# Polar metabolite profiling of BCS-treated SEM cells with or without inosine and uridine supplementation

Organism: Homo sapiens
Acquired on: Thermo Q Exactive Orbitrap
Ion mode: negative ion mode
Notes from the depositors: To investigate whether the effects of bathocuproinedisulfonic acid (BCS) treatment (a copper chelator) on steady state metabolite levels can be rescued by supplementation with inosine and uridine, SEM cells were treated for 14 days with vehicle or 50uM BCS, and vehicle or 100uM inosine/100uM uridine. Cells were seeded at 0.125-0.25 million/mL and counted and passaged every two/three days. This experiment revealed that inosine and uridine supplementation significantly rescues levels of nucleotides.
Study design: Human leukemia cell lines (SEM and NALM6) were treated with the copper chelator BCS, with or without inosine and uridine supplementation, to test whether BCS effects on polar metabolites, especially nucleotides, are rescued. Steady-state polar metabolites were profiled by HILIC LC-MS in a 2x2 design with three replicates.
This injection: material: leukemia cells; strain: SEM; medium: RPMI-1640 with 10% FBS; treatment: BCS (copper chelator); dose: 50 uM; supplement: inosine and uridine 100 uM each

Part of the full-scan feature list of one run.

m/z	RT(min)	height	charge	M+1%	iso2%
389.033	8.87	4.7e5	-	-	-
275.013	8.87	2.5e5	-	-	-
122.992	8.87	2.2e5	-	-	-
139.995	8.87	1.7e5	-	-	-
144.031	8.87	1.3e5	-	-	-
113.993	8.87	1.2e5	-	-	-
199.991	8.89	2.8e5	-	-	-
159.031	8.89	2.7e5	-	-	-
137.026	8.89	2.6e5	-	-	-
308.981	8.89	2.5e5	-	-	-
260.992	8.89	2.3e5	-	-	-
116.984	8.89	2.2e5	-	-	-
125.026	8.89	2.0e5	-	-	-
449.074	8.89	1.9e5	-	-	-
473.185	8.89	1.5e5	-	-	-
122.987	8.89	1.4e5	-	-	-
144.003	8.89	1.2e5	-	-	-
423.078	8.91	3.7e5	-	-	-
218.031	8.91	2.5e5	-	-	-
309.046	8.91	2.1e5	-	-	-
174.961	8.91	1.9e5	-	-	-
493.064	8.91	1.9e5	-	-	-
405.048	8.91	1.8e5	-	-	-
481.083	8.91	1.8e5	-	-	-
100.986	8.91	1.7e5	-	-	-
242.013	8.91	1.6e5	-	-	-
109.042	8.91	1.5e5	-	-	-
319.031	8.93	1.5e6	1	14	-
80.965	8.93	1.3e6	-	-	-
369.056	8.93	7.0e5	-	-	-
278.998	8.93	5.8e5	-	-	-
477.069	8.93	4.6e5	-	-	-
171.031	8.93	2.5e5	-	-	-
174.996	8.93	2.3e5	-	-	-
134.867	8.93	2.0e5	-	-	-
476.073	8.93	1.9e5	-	-	-
114.021	8.93	1.3e5	-	-	-
267.072	8.95	8.9e5	-	-	-
295.885	8.95	3.4e5	-	-	-
425.085	8.95	3.2e5	-	-	-
453.014	8.95	2.7e5	-	-	-
377.053	8.95	2.4e5	-	-	-
229.987	8.95	1.7e5	-	-	-
100.988	8.95	1.4e5	-	-	-
312.172	8.95	1.3e5	-	-	-
495.079	8.97	9.7e5	-	-	-
136.005	8.97	1.7e5	-	-	-
200.987	8.97	1.6e5	-	-	-
221.031	8.97	1.6e5	-	-	-
229.036	8.97	1.5e5	-	-	-
249.062	8.99	6.7e5	-	-	-
283.264	8.99	4.4e5	-	-	-
327.034	8.99	2.3e5	-	-	-
467.085	8.99	2.0e5	-	-	-
487.096	8.99	1.7e5	-	-	-
265.020	8.99	1.3e5	-	-	-
311.062	9.01	2.9e5	-	-	-
423.058	9.01	2.9e5	-	-	-
193.036	9.01	2.8e5	-	-	-
494.083	9.01	2.7e5	-	-	-
207.052	9.01	2.4e5	-	-	-
81.046	9.01	1.4e5	-	-	-
236.998	9.01	1.2e5	-	-	-
114.057	9.01	1.1e5	-	-	-
139.024	9.01	8.1e4	-	-	-
323.029	9.02	4.3e5	-	-	-
367.973	9.02	1.6e5	-	-	-
129.032	9.02	1.5e5	-	-	-
257.030	9.02	1.5e5	-	-	-
463.053	9.02	1.3e5	-	-	-
268.075	9.02	1.2e5	-	-	-
331.048	9.04	5.7e5	-	-	-
189.041	9.04	2.6e5	-	-	-
297.883	9.04	2.5e5	-	-	-
219.052	9.04	2.3e5	-	-	-
175.053	9.04	1.3e5	-	-	-
278.002	9.04	1.3e5	-	-	-
396.068	9.04	1.2e5	-	-	-
214.049	9.04	1.1e5	-	-	-
422.062	9.04	8.6e4	-	-	-
83.014	9.06	9.8e5	-	-	-
529.085	9.06	4.2e5	-	-	-
78.959	9.06	3.0e5	-	-	-
511.074	9.06	3.0e5	-	-	-
134.049	9.06	2.6e5	-	-	-
140.037	9.06	1.8e5	-	-	-
259.046	9.06	1.3e5	-	-	-
149.047	9.06	1.2e5	-	-	-
393.981	9.06	1.1e5	-	-	-
148.995	9.06	1.0e5	-	-	-
174.967	9.08	2.8e5	-	-	-
346.056	9.08	2.5e5	-	-	-
339.959	9.08	2.5e5	-	-	-
330.052	9.08	2.0e5	-	-	-
151.005	9.08	1.5e5	-	-	-
258.038	9.08	1.5e5	-	-	-
351.093	9.08	1.5e5	-	-	-
447.991	9.08	1.5e5	-	-	-
96.009	9.08	1.4e5	-	-	-
804.092	9.08	1.3e5	-	-	-
